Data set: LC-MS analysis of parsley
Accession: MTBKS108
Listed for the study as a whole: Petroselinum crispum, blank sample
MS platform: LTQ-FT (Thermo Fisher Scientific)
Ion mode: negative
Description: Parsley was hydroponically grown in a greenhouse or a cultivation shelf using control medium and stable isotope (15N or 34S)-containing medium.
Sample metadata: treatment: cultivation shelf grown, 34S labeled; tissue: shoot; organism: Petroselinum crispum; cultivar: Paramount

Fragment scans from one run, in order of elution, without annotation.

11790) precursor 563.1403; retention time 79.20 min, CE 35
(269.0632,100)
(311.1121,3)
(370.9916,3)
(431.2581,16)
(443.2216,3)
(502.3052,32)
(503.4744,9)
(545.3032,2)

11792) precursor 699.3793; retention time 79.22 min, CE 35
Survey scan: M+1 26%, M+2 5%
(397.2203,8)
(653.2473,100)

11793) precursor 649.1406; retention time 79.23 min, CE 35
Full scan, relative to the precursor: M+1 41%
(307.3589,6)
(322.9611,3)
(341.1060,2)
(459.4881,2)
(496.9769,2)
(559.5161,4)
(562.4072,2)
(603.1428,24)
(605.1787,100)
(612.4685,7)
(613.6823,2)
(630.5530,9)
(631.4429,2)
(639.3008,3)

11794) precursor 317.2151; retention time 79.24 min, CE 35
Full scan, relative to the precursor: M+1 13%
(299.2535,100)
(301.3110,2)

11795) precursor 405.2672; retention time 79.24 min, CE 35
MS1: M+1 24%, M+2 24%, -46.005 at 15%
(340.6547,2)
(341.4087,24)
(359.2605,100)
(387.3703,20)

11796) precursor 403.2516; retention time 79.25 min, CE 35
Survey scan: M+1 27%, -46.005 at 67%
(147.8776,4)
(149.0518,3)
(267.1629,6)
(291.2116,5)
(311.1808,3)
(313.2434,2)
(339.3308,100)
(340.3644,3)
(341.3865,4)
(357.2681,80)
(359.3617,14)
(367.2318,9)
(373.0139,2)
(375.2497,9)
(385.3447,35)
(386.2328,6)
(389.2805,9)

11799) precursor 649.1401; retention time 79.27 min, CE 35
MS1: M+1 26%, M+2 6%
(323.0320,2)
(327.3224,3)
(391.3338,2)
(464.3855,3)
(465.7100,3)
(499.0516,2)
(577.4366,2)
(581.0103,2)
(588.6473,3)
(602.0141,3)
(603.2250,3)
(605.3076,100)
(631.5596,14)
(638.9075,5)

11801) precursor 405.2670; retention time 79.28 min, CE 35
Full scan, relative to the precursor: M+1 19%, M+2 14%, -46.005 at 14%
(341.3381,23)
(345.1632,3)
(359.2770,100)
(387.3631,16)

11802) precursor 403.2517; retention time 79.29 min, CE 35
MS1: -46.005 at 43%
(152.9562,5)
(199.1198,3)
(205.0892,4)
(251.2311,2)
(289.7659,3)
(317.1467,8)
(330.0685,2)
(339.3891,71)
(356.6569,15)
(357.3106,100)
(369.3066,4)
(384.3928,2)

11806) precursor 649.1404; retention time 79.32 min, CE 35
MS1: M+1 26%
(307.0054,2)
(340.9773,3)
(342.0938,4)
(519.2075,5)
(547.3393,4)
(588.1982,10)
(603.1634,25)
(605.3638,100)
(630.5799,7)
(631.4303,3)

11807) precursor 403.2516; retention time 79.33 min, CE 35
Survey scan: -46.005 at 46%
(149.0931,2)
(299.1934,2)
(303.2188,3)
(329.4018,3)
(331.0128,6)
(332.3207,3)
(339.2646,86)
(343.3737,3)
(357.1232,100)
(359.0002,7)
(365.0966,3)
(367.1856,13)
(373.2032,9)
(375.1188,5)
(385.2500,34)
(388.3295,4)

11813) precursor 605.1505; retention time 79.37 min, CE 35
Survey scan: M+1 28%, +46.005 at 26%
(269.1547,100)
(311.0026,4)
(443.2570,4)
(455.4436,4)
(473.1926,28)
(545.3445,31)
(563.2234,70)

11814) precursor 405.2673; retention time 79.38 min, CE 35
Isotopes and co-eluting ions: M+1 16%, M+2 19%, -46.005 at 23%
(341.4184,22)
(359.3257,100)
(360.9438,2)
(386.7737,2)
(387.4301,17)

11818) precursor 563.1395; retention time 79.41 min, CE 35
(269.0724,100)
(270.0023,2)
(431.2422,17)
(443.2975,4)
(502.3508,7)
(503.3819,3)

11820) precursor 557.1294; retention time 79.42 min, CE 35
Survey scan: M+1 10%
(163.0377,2)
(296.0616,4)
(311.1616,3)
(365.9294,2)
(492.9593,3)
(511.3037,4)
(513.2241,100)
(521.2106,3)
(524.4153,4)
(539.5408,4)

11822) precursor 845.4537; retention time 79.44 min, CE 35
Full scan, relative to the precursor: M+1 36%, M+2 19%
(397.2701,9)
(567.4055,21)
(572.6884,3)
(578.9294,2)
(585.3875,100)
(603.8499,2)
(665.3660,9)
(760.6541,3)
(781.0895,6)
(784.6730,2)
(786.3260,3)
(801.3945,3)
(827.6638,16)

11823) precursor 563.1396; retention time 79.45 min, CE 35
(269.0911,100)
(311.1838,2)
(431.2766,17)
(443.1948,4)
(502.3989,11)

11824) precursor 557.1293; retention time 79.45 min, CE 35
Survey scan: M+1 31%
(473.2573,4)
(482.3069,2)
(493.3077,5)
(497.3580,5)
(513.2068,100)
(521.5064,2)
(534.8458,2)
(538.7287,6)
(539.4387,6)
(540.2209,4)
(553.2117,3)

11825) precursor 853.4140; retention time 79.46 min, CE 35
(311.2311,16)
(459.2769,22)
(522.2885,16)
(541.4454,15)
(546.0215,20)
(693.2017,17)
(703.0711,35)
(705.4169,15)
(736.0588,36)
(737.8231,26)
(749.3920,22)
(751.7238,18)
(766.9379,28)
(791.4632,19)
(793.5548,66)
(795.4634,24)
(806.7372,25)
(810.0483,21)
(817.4322,25)
(822.4300,42)
(835.1609,100)
(835.8127,24)

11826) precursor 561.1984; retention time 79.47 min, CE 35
(178.9332,13)
(239.2588,10)
(248.9373,8)
(261.0435,5)
(277.3072,8)
(278.2586,11)
(330.1745,17)
(359.0598,13)
(376.8072,38)
(461.2635,11)
(473.2462,8)
(477.1030,30)
(481.3139,18)
(507.2773,35)
(514.2009,10)
(515.0346,100)
(516.1425,46)
(531.4503,5)
(543.1650,53)

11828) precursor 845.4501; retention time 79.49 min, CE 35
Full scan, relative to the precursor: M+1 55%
(397.2983,3)
(405.2130,3)
(415.2205,3)
(504.4639,3)
(514.4095,4)
(515.1315,4)
(567.2994,19)
(568.4344,3)
(585.3649,100)
(681.1881,4)
(781.1159,15)
(827.5823,18)

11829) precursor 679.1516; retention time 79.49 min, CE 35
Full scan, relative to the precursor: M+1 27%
(240.7519,5)
(448.1343,4)
(587.2006,2)
(594.8027,3)
(607.4648,2)
(633.0136,8)
(635.3181,100)
(643.6929,4)
(659.3914,3)
(660.7845,8)
(661.6090,3)

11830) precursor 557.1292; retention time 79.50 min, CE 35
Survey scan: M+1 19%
(246.0326,2)
(249.1908,3)
(295.8928,4)
(453.3012,3)
(471.2349,7)
(497.5309,3)
(511.1405,3)
(513.1708,100)
(520.4229,3)
(539.4522,9)
(541.0775,3)

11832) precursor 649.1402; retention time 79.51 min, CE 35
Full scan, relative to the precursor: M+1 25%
(208.1640,5)
(297.1155,5)
(307.3600,6)
(325.1846,5)
(401.9403,12)
(439.3892,4)
(477.5071,5)
(493.4425,8)
(498.3370,8)
(574.5018,5)
(576.2210,5)
(581.3863,5)
(587.2241,3)
(600.3952,4)
(603.1689,4)
(604.2390,15)
(606.3137,100)
(612.4943,6)
(614.4877,5)
(631.6637,10)
(632.3056,19)
(635.0639,9)

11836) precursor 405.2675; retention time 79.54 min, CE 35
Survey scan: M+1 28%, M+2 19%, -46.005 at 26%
(343.3467,14)
(361.1446,11)
(389.4197,100)

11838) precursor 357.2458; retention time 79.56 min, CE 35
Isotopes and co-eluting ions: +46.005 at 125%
(229.0608,4)
(241.1996,3)
(243.1735,5)
(245.2653,2)
(257.3025,3)
(271.2392,3)
(285.3002,6)
(297.1857,4)
(299.2868,4)
(313.1567,3)
(315.1039,4)
(321.3317,3)
(323.2264,5)
(339.3402,100)
(341.4058,9)

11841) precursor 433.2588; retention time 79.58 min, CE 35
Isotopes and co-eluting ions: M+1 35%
(144.9442,100)
(153.1646,7)
(163.1314,5)
(269.3295,8)
(297.1543,4)
(308.3712,3)
(317.1385,2)
(341.2475,4)
(359.3255,2)
(367.0847,4)
(368.6681,2)
(387.0839,27)
(389.2755,4)
(397.4352,2)
(414.4125,6)
(415.1741,14)
(418.2334,2)

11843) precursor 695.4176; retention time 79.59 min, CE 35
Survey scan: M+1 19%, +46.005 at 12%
(210.8811,19)
(349.2921,18)
(391.4462,23)
(409.1837,17)
(434.5045,16)
(441.1104,19)
(461.2732,22)
(481.2860,31)
(503.9597,27)
(548.9389,15)
(589.2673,20)
(611.0662,24)
(631.1011,96)
(633.4578,52)
(637.4714,26)
(648.7811,88)
(649.5689,30)
(651.1995,34)
(663.4297,22)
(677.4650,100)
(678.2873,30)
(684.8829,17)

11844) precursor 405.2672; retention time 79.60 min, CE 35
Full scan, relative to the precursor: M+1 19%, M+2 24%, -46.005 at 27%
(329.4020,3)
(343.2956,13)
(361.2189,10)
(389.3407,100)

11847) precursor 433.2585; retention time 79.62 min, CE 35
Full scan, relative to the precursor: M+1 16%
(145.0070,100)
(152.9342,2)
(162.9852,6)
(255.3082,4)
(256.1810,3)
(311.1051,3)
(335.2652,3)
(353.2137,3)
(369.2346,4)
(386.3461,3)
(387.1773,16)
(389.3200,11)
(415.3820,13)
(416.3174,2)

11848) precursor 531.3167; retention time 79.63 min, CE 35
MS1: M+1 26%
(207.0789,100)
(249.2910,41)
(295.2778,22)
(308.1760,6)
(323.3849,10)
(331.1801,13)
(340.9107,10)
(359.1100,7)
(405.4917,20)
(445.4168,22)
(447.0229,10)
(448.0653,18)
(468.8557,13)
(471.3121,6)
(484.8774,80)
(493.2462,15)
(495.4321,10)
(496.4225,40)
(509.0386,9)
(513.0696,17)
(513.7835,16)
(516.2327,26)

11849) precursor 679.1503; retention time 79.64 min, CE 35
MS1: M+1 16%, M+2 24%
(373.3007,2)
(415.4163,4)
(461.4398,6)
(632.6656,5)
(635.2469,100)
(661.3987,3)

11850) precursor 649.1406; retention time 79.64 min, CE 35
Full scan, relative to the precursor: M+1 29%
(361.2891,7)
(395.2525,4)
(445.4109,6)
(472.1840,5)
(521.4669,3)
(540.1448,2)
(554.4166,6)
(555.6099,2)
(556.7618,4)
(567.1413,2)
(568.3856,3)
(570.6251,8)
(603.6533,3)
(604.3732,6)
(606.2295,100)
(614.5547,6)
(622.3519,3)
(623.3542,3)
(631.2056,7)
(632.4216,15)

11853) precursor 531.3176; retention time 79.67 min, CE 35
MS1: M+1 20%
(161.0737,11)
(207.1269,100)
(250.9923,6)
(253.2513,4)
(312.9835,2)
(333.2689,2)
(341.0410,4)
(351.1789,6)
(363.3530,3)
(374.3850,3)
(407.1715,3)
(453.2642,6)
(460.3805,11)
(479.2210,13)
(485.0877,62)
(486.9721,4)
(488.0479,8)
(495.6032,4)
(501.5838,10)
(502.5425,3)
(513.1177,29)
(514.0456,9)

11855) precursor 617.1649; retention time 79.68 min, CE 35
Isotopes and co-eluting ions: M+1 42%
(309.1920,2)
(487.2096,3)
(525.2336,17)
(570.4686,8)
(571.2530,100)
(573.2088,3)
(598.0743,2)
(608.2355,3)

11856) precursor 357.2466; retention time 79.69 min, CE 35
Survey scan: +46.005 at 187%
(171.0933,3)
(201.1620,4)
(215.1202,6)
(229.1259,2)
(243.1673,5)
(245.2694,3)
(257.0974,3)
(259.2390,3)
(271.3135,6)
(285.3541,2)
(297.3515,6)
(299.3159,4)
(301.1838,2)
(313.3278,8)
(321.3879,2)
(323.3586,20)
(339.3156,100)
(341.2312,10)

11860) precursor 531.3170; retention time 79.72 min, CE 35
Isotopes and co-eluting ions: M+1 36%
(168.9926,3)
(206.9952,100)
(249.2853,19)
(281.1047,10)
(285.1069,5)
(301.1229,6)
(329.3597,6)
(336.8669,12)
(399.3739,3)
(403.2900,3)
(412.4907,4)
(418.1862,13)
(443.8346,5)
(463.1547,4)
(467.8692,7)
(475.3005,5)
(485.2761,22)
(487.2455,32)
(488.7201,13)
(496.1530,14)
(503.1485,10)
(513.5880,14)

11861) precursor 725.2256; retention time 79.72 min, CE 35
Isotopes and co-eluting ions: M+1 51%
(255.1839,4)
(391.4194,3)
(447.2142,3)
(517.2703,5)
(531.3115,100)
(549.2263,4)
(553.3400,5)
(707.7546,2)

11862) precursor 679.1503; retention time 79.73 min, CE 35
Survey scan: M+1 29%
(294.8199,5)
(448.4969,4)
(467.2389,2)
(560.4030,4)
(598.3566,3)
(602.5104,2)
(635.2355,100)
(641.4365,7)
(646.2240,2)
(657.0605,3)
(660.6786,6)
(661.4935,4)

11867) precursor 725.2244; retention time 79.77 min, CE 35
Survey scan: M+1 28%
(255.2875,4)
(391.3640,2)
(487.3177,6)
(517.3457,10)
(531.2950,100)
(549.2042,8)
(553.4095,3)
(681.4173,4)

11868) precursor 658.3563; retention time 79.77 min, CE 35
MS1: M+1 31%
(304.2525,3)
(329.6884,2)
(363.9741,2)
(420.2351,8)
(424.7328,16)
(451.2686,7)
(476.4810,9)
(488.4506,5)
(508.6179,25)
(528.3299,3)
(553.7450,3)
(554.5057,3)
(594.4085,12)
(612.2638,100)
(640.7750,60)

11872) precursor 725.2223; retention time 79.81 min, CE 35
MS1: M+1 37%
(447.1549,2)
(517.3708,6)
(531.3322,100)
(549.2795,5)
(553.3184,4)
(681.4298,3)
(706.7306,3)

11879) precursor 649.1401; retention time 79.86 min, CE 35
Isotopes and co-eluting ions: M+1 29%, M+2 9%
(269.1252,2)
(313.2122,3)
(323.1885,3)
(327.2933,3)
(389.2877,6)
(441.4745,5)
(448.2295,3)
(471.0226,4)
(485.2462,8)
(511.6703,3)
(514.3156,3)
(532.6053,4)
(564.7195,3)
(588.1957,5)
(602.8826,10)
(603.7302,5)
(605.2643,100)
(620.4932,3)
(622.5527,3)
(631.3265,8)

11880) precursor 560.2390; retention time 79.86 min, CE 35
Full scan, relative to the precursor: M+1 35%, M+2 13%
(298.3135,2)
(399.3320,5)
(443.2618,2)
(476.2904,100)
(476.9329,3)
(514.1901,9)
(516.3987,3)
(541.4446,2)

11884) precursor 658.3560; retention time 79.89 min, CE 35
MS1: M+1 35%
(225.2713,13)
(344.0370,34)
(411.2245,19)
(412.2759,100)
(437.3433,32)
(445.1071,27)
(476.4482,68)
(486.0782,12)
(535.3341,33)
(570.6054,15)
(574.1610,38)
(583.4222,19)
(590.9754,42)
(595.9741,17)
(599.3810,20)
(612.7545,49)
(614.6801,13)
(616.1102,34)
(622.8113,18)
(639.5596,22)
(640.1752,15)
(641.0053,87)

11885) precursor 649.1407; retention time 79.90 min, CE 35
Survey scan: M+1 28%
(284.2509,3)
(291.3010,2)
(312.3482,2)
(441.4550,5)
(485.2916,3)
(516.1022,3)
(546.0410,3)
(564.4351,4)
(575.5245,4)
(603.2996,6)
(605.3118,100)
(607.5939,4)
(613.5202,3)
(616.3825,3)
(619.1466,4)
(621.6983,2)
(630.5318,8)
(631.3730,2)

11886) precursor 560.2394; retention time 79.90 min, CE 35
(280.1387,2)
(298.0595,3)
(399.1366,3)
(476.4124,100)
(514.2015,5)
(542.4109,3)

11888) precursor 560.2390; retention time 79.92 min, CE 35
(280.1775,2)
(399.0941,2)
(443.0869,3)
(476.4181,100)
(514.3658,15)
(554.1082,2)

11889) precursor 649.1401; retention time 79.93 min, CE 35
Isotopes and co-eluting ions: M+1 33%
(238.2793,2)
(308.1891,3)
(313.0604,4)
(325.1140,3)
(351.1147,4)
(369.1990,7)
(398.2391,4)
(449.2740,4)
(463.2594,4)
(474.9998,4)
(477.4463,2)
(524.4617,3)
(552.3774,3)
(580.4880,3)
(587.5990,3)
(603.1817,8)
(604.5629,9)
(605.3500,100)
(612.7687,6)
(613.8089,3)
(617.5806,5)
(631.1794,3)

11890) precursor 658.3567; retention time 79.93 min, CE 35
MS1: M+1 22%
(211.0403,8)
(252.1958,9)
(322.1721,13)
(323.9776,5)
(332.1830,14)
(414.3970,31)
(426.1221,5)
(461.3345,15)
(504.4537,34)
(507.4560,12)
(533.0159,31)
(545.0694,22)
(551.6517,33)
(586.4079,9)
(594.9218,15)
(612.2457,100)
(614.2155,19)
(622.1336,24)
(626.2227,10)
(641.4030,14)
(642.4896,36)

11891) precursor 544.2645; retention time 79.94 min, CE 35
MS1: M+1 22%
(476.3436,100)
(498.2639,3)

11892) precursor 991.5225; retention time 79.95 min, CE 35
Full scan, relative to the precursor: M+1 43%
(279.2469,23)
(476.3354,100)
(605.1537,3)
(703.8711,4)
(711.3941,5)
(729.5283,3)
(788.1956,4)
(880.9968,2)
(945.0867,5)
(947.4863,9)
(972.9922,7)

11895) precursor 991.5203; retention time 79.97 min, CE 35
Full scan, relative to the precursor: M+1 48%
(476.4433,100)
(552.3893,10)
(698.2067,2)
(775.3696,4)
(809.2977,4)
(855.2181,10)
(875.3772,4)
(884.2006,2)
(930.2679,3)
(945.5601,12)
(947.6056,2)
(972.6987,6)

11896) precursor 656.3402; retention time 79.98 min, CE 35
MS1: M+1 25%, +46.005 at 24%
(291.1128,4)
(303.9252,22)
(376.3580,20)
(387.4463,11)
(418.1339,4)
(467.1186,36)
(476.1053,28)
(511.5070,5)
(522.3060,14)
(552.3395,30)
(572.3194,39)
(587.9716,16)
(591.8879,15)
(594.5652,15)
(610.4396,100)
(612.2004,22)
(621.4025,32)
(634.1247,44)
(638.3788,40)

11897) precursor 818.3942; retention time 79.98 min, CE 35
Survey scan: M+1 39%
(279.1999,26)
(325.1526,5)
(476.2937,100)
(674.5356,4)
(718.6429,4)
(758.4017,7)
(767.5964,11)
(773.4756,12)
(778.8522,4)
(798.7281,7)
(799.7986,3)
(800.4753,3)

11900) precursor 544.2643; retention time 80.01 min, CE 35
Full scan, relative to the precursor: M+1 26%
(476.4119,100)
(498.0912,5)

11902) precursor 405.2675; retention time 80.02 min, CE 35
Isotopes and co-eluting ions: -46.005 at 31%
(311.3500,3)
(341.4153,24)
(359.2342,100)
(361.2161,2)
(387.4038,24)

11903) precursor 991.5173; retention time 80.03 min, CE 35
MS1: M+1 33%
(443.0321,3)
(476.4399,100)
(479.4684,2)
(495.5963,2)
(704.1990,3)
(857.1570,3)
(973.6399,4)

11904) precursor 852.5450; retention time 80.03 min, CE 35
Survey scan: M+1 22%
(375.2790,44)
(476.7083,37)
(480.3578,17)
(550.2132,37)
(581.3149,48)
(597.5505,47)
(628.3701,51)
(728.4575,18)
(731.2681,15)
(733.9158,36)
(762.9612,68)
(768.4774,22)
(776.5176,19)
(778.0443,27)
(789.1474,25)
(792.1022,62)
(804.9911,14)
(805.6292,30)
(806.4117,63)
(808.3700,100)
(834.7577,56)
(835.6819,81)

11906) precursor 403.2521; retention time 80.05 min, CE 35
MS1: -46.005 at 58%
(339.4117,17)
(344.9710,2)
(353.3563,3)
(357.2037,24)
(384.7838,4)
(388.1824,100)
(389.2243,19)

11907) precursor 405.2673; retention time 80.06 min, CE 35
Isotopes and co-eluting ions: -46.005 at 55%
(341.2391,35)
(358.6662,4)
(359.2880,100)
(361.2544,5)
(363.3527,4)
(387.3092,29)
(389.8991,12)

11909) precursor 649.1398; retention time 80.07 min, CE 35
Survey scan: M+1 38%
(276.1159,6)
(293.1232,4)
(345.3019,11)
(358.3750,10)
(387.1962,5)
(424.2429,10)
(465.4577,5)
(479.3856,9)
(481.9407,6)
(486.3956,4)
(503.4625,16)
(517.5082,6)
(519.6143,6)
(546.2781,17)
(548.3161,6)
(571.2096,8)
(604.5101,10)
(605.3232,12)
(606.2155,100)
(607.4109,17)
(631.4752,19)
(632.4666,7)

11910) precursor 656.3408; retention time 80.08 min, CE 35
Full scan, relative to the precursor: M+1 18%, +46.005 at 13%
(284.9391,11)
(332.9737,12)
(361.7230,15)
(437.4818,39)
(514.4968,36)
(530.4505,42)
(572.3210,9)
(574.8868,13)
(591.6153,9)
(593.4411,64)
(596.4695,14)
(597.3858,19)
(611.5231,7)
(612.3239,48)
(619.7173,26)
(623.7844,32)
(638.4995,100)
(639.2864,24)
